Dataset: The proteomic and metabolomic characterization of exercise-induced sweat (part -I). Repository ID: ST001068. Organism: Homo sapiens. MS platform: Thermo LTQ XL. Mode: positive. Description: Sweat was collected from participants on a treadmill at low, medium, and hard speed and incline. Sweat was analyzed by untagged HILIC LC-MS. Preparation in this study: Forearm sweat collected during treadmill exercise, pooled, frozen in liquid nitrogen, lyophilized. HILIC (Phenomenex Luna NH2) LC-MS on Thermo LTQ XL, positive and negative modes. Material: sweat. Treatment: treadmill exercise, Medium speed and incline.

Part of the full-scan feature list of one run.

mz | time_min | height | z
195.123 | 0.17 | 1.5e5 | -
124.087 | 0.25 | 1.4e5 | -
186.870 | 0.26 | 1.7e5 | -
217.105 | 0.28 | 1.6e5 | -
124.087 | 0.30 | 1.5e5 | -
87.091 | 0.34 | 1.7e5 | -
195.122 | 0.37 | 1.6e5 | -
186.873 | 0.38 | 1.4e5 | -
87.091 | 0.47 | 1.9e5 | -
372.243 | 0.56 | 1.7e5 | -
322.295 | 0.56 | 3.0e5 | -
350.326 | 0.56 | 2.5e5 | -
416.267 | 0.56 | 1.7e5 | -
480.425 | 0.56 | 1.4e5 | -
436.398 | 0.56 | 1.9e5 | -
464.430 | 0.56 | 1.5e5 | -
366.320 | 0.57 | 3.7e5 | -
163.133 | 0.57 | 2.4e5 | -
186.881 | 0.57 | 1.7e5 | -
382.280 | 0.58 | 7.4e5 | 1
338.254 | 0.58 | 7.2e5 | -
426.305 | 0.58 | 5.8e5 | -
321.227 | 0.58 | 2.4e5 | -
180.159 | 0.58 | 1.5e5 | -
542.385 | 0.58 | 1.9e5 | -
470.331 | 0.58 | 5.6e5 | -
442.336 | 0.58 | 2.1e5 | -
514.357 | 0.59 | 6.1e5 | -
500.378 | 0.59 | 3.4e5 | -
207.159 | 0.59 | 3.3e5 | -
384.296 | 0.59 | 1.5e5 | -
224.185 | 0.60 | 1.6e5 | -
238.120 | 0.60 | 4.4e5 | -
251.185 | 0.60 | 3.2e5 | -
116.070 | 0.61 | 2.1e5 | -
358.242 | 0.62 | 2.4e5 | -
402.268 | 0.62 | 2.8e5 | -
314.217 | 0.62 | 1.8e5 | -
476.305 | 0.65 | 2.1e6 | 1
388.253 | 0.65 | 3.0e6 | 1
300.201 | 0.65 | 2.7e6 | 1
344.227 | 0.65 | 2.7e6 | 1
432.279 | 0.65 | 2.5e6 | 1
520.332 | 0.65 | 1.2e6 | -
467.300 | 0.65 | 5.7e5 | -
393.209 | 0.65 | 4.9e5 | -
239.149 | 0.65 | 2.3e6 | -
445.287 | 0.65 | 7.9e5 | -
283.174 | 0.65 | 7.7e5 | -
305.157 | 0.65 | 5.6e5 | -
327.200 | 0.65 | 2.7e5 | -
256.175 | 0.66 | 2.2e6 | -
212.149 | 0.66 | 1.9e6 | -
402.356 | 0.66 | 4.0e5 | -
186.871 | 0.66 | 3.8e5 | -
195.122 | 0.66 | 4.7e6 | -
261.131 | 0.66 | 1.3e6 | -
130.159 | 0.66 | 5.1e5 | -
230.247 | 0.67 | 3.2e5 | -
217.104 | 0.67 | 1.3e6 | -
257.179 | 0.67 | 1.8e5 | -
206.138 | 0.68 | 1.1e6 | -
240.180 | 0.68 | 6.9e5 | -
186.868 | 0.68 | 1.6e5 | -
196.125 | 0.69 | 3.7e5 | -
284.207 | 0.69 | 4.6e5 | -
240.152 | 0.69 | 2.0e5 | -
79.021 | 0.70 | 1.6e5 | -
87.091 | 0.70 | 1.4e5 | -
409.155 | 0.71 | 1.4e5 | -
185.129 | 0.73 | 1.5e5 | -
409.149 | 0.75 | 1.4e5 | -
240.181 | 0.75 | 1.4e5 | -
123.055 | 0.75 | 4.5e5 | -
73.076 | 0.77 | 1.5e5 | -
139.050 | 0.79 | 1.7e7 | 1
121.039 | 0.79 | 1.6e6 | -
161.032 | 0.79 | 6.7e5 | -
409.151 | 0.81 | 2.5e5 | -
100.112 | 0.82 | 5.0e5 | -
110.081 | 0.82 | 2.5e5 | -
81.988 | 0.82 | 1.5e5 | -
402.358 | 0.83 | 1.4e5 | -
409.147 | 0.84 | 1.9e5 | -
186.873 | 0.84 | 1.8e5 | -
130.159 | 0.85 | 2.4e5 | -
293.243 | 0.87 | 2.1e5 | -
427.158 | 0.87 | 1.7e5 | -
64.015 | 0.88 | 1.5e7 | 1
105.042 | 0.88 | 2.7e6 | -
79.989 | 0.88 | 1.3e6 | -
230.247 | 0.89 | 2.2e5 | -
102.066 | 0.90 | 3.4e5 | -
83.021 | 0.90 | 1.5e5 | -
78.066 | 0.90 | 5.1e5 | -
121.072 | 0.91 | 3.8e5 | -
61.039 | 0.91 | 8.0e6 | -
409.150 | 0.93 | 2.0e5 | -
96.044 | 0.93 | 2.3e5 | -
74.060 | 0.93 | 1.7e5 | -
